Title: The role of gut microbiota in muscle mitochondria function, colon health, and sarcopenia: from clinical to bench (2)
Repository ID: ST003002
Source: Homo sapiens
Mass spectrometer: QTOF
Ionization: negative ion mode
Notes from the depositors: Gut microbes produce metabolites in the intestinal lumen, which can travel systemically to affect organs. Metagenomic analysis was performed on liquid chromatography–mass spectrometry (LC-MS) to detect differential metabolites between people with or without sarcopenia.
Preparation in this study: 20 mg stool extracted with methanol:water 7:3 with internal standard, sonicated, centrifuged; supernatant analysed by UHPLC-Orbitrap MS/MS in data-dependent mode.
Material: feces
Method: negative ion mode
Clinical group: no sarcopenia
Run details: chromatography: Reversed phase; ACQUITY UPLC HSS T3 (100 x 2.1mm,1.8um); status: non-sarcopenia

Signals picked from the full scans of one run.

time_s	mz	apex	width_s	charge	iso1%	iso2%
322	173.118	7.2e3	21	-	-	-
322	445.189	3.3e3	3	1	25	-
324	451.128	2.3e3	3	1	24	31
327	209.949	2.3e3	12	1	21	21
328	515.268	3.3e4	3	1	19	5
329	385.168	8.0e3	3	1	19	6
329	405.263	2.1e3	3	1	24	-
330	522.126	3.2e3	4	1	23	32
331	437.150	4.7e5	3	1	22	31
331	500.145	1.3e5	3	1	17	25
331	875.306	1.1e5	2	1	41	70
331	551.141	4.5e3	8	1	23	-
331	279.069	2.4e3	3	1	17	26
331	535.116	5.4e3	3	1	21	35
331	271.060	4.6e3	4	1	16	-
333	887.292	2.6e3	3	1	52	77
333	611.974	2.6e3	3	1	24	48
334	512.132	3.5e4	3	1	18	25
334	509.158	2.8e4	3	1	17	25
334	485.113	2.1e4	3	1	18	62
334	547.103	2.1e3	3	-	-	-
334	609.977	2.0e3	3	1	24	-
335	389.172	4.6e3	3	1	22	11
337	217.003	2.7e3	42	-	-	-
338	369.174	2.8e4	4	1	15	4
339	170.997	2.7e3	4	-	-	-
339	451.128	2.7e4	3	1	18	25
339	413.199	1.1e4	4	1	18	-
339	407.138	4.3e3	4	1	24	33
340	483.205	5.4e3	3	1	23	-
340	403.269	5.0e3	6	1	19	-
341	485.221	4.3e4	3	1	19	-
342	487.237	1.4e5	3	1	19	4
342	512.131	2.1e3	3	1	25	-
344	197.808	9.4e3	46	-	-	-
344	440.276	2.5e3	4	1	27	-
345	204.100	1.7e4	3	1	12	-
345	413.256	2.1e3	4	1	20	28
345	407.280	8.1e4	3	1	16	2
345	443.256	2.7e4	3	1	17	25
